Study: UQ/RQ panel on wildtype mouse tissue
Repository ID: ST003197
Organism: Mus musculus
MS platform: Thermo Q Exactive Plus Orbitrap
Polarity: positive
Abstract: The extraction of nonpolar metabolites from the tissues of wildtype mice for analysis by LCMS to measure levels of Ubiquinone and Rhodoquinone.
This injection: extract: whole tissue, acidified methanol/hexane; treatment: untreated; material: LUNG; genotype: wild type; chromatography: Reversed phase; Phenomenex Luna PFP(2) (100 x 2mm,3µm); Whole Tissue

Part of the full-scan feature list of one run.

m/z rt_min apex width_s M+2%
717.532 1.40 1.6e4 5 -
813.526 1.41 2.1e4 26 -
834.596 1.42 3.9e4 9 -
672.526 1.42 4.4e4 3 -
835.622 1.42 2.2e4 1 -
768.847 1.44 1.8e4 43 -
806.511 1.45 1.8e4 2 -
758.224 1.45 1.8e4 17 -
763.568 1.45 1.5e4 1 -
780.568 1.46 2.1e4 28 -
858.516 1.46 1.5e4 9 -
768.266 1.47 1.8e4 70 -
704.571 1.47 1.8e4 2 -
684.202 1.48 2.5e4 213 -
762.547 1.49 3.1e4 2 -
813.516 1.49 1.8e4 3 -
765.562 1.49 3.3e4 68 -
838.536 1.49 1.8e4 5 -
812.506 1.50 3.9e4 80 -
846.645 1.50 2.5e4 5 34
836.544 1.51 3.6e4 2 -
868.479 1.51 1.5e4 27 -
722.510 1.52 1.6e4 7 -
787.601 1.52 2.7e4 10 -
838.541 1.53 1.5e4 3 -
811.601 1.54 1.7e4 28 -
802.579 1.55 2.8e4 40 -
835.623 1.55 2.1e4 7 -
838.530 1.55 1.5e4 1 -
762.545 1.56 2.8e4 8 -
722.511 1.57 1.6e4 7 -
721.552 1.59 1.8e4 19 -
768.783 1.60 1.5e4 5 -
835.601 1.60 1.9e4 5 -
810.621 1.61 2.4e4 3 -
838.538 1.61 1.9e4 3 -
802.597 1.62 1.9e4 3 -
858.515 1.62 1.9e4 12 -
708.496 1.62 1.6e4 1 -
838.522 1.63 1.8e4 2 -
730.559 1.63 2.3e4 7 -
838.532 1.64 1.9e4 10 -
810.602 1.65 1.6e4 7 -
878.515 1.66 1.7e4 14 -
861.524 1.67 2.2e4 6 -
944.472 1.68 1.6e4 8 -
854.513 1.69 1.8e4 4 -
686.542 1.69 1.7e4 4 -
920.483 1.69 1.7e4 9 -
830.498 1.69 3.4e4 13 -
936.458 1.69 1.9e4 3 -
789.618 1.69 1.6e4 2 -
802.480 1.69 1.5e4 6 -
868.480 1.69 1.6e4 12 -
876.503 1.70 2.7e4 14 -
763.450 1.70 4.5e4 8 -
858.527 1.70 1.5e4 1 -
808.495 1.70 3.1e4 85 -
874.486 1.70 2.2e4 12 -
877.507 1.70 1.7e4 8 -
860.515 1.71 4.1e4 14 -
713.443 1.71 1.5e4 9 -
853.511 1.71 4.6e4 12 -
802.585 1.71 1.6e4 3 -
807.499 1.71 4.0e4 11 -
832.504 1.71 3.0e4 37 -
762.546 1.72 1.9e4 2 -
828.505 1.72 2.8e4 13 -
861.520 1.73 2.0e4 3 -
850.487 1.73 1.6e4 10 -
854.504 1.73 1.6e4 3 -
762.575 1.74 1.6e4 2 -
636.324 1.75 1.5e4 5 -
927.519 1.75 1.6e4 10 -
642.516 1.76 2.1e4 4 -
810.599 1.76 1.6e4 2 -
861.518 1.78 2.0e4 5 -
772.554 1.82 1.5e4 3 -
810.599 1.82 1.9e4 1 -
840.555 1.82 1.6e4 8 -
835.603 1.83 1.7e4 13 -
819.586 1.85 1.7e4 32 -
838.538 1.87 1.5e4 8 -
853.517 1.87 1.6e4 2 -
818.591 1.88 3.3e4 72 -
858.516 1.88 1.7e4 6 -
772.545 1.88 1.5e4 10 -
830.500 1.89 1.5e4 1 -
803.589 1.90 1.5e4 2 -
860.510 1.90 1.6e4 2 -
835.627 1.90 2.0e4 1 -
813.522 1.92 1.8e4 1 -
800.557 1.93 1.7e4 2 -
838.529 1.94 1.6e4 3 -
810.618 1.95 2.3e4 14 -
762.579 1.96 1.9e4 3 -
806.499 1.96 1.8e4 1 -
838.542 1.96 1.6e4 1 -
804.570 1.96 1.5e4 9 -
832.502 1.96 2.2e4 14 -
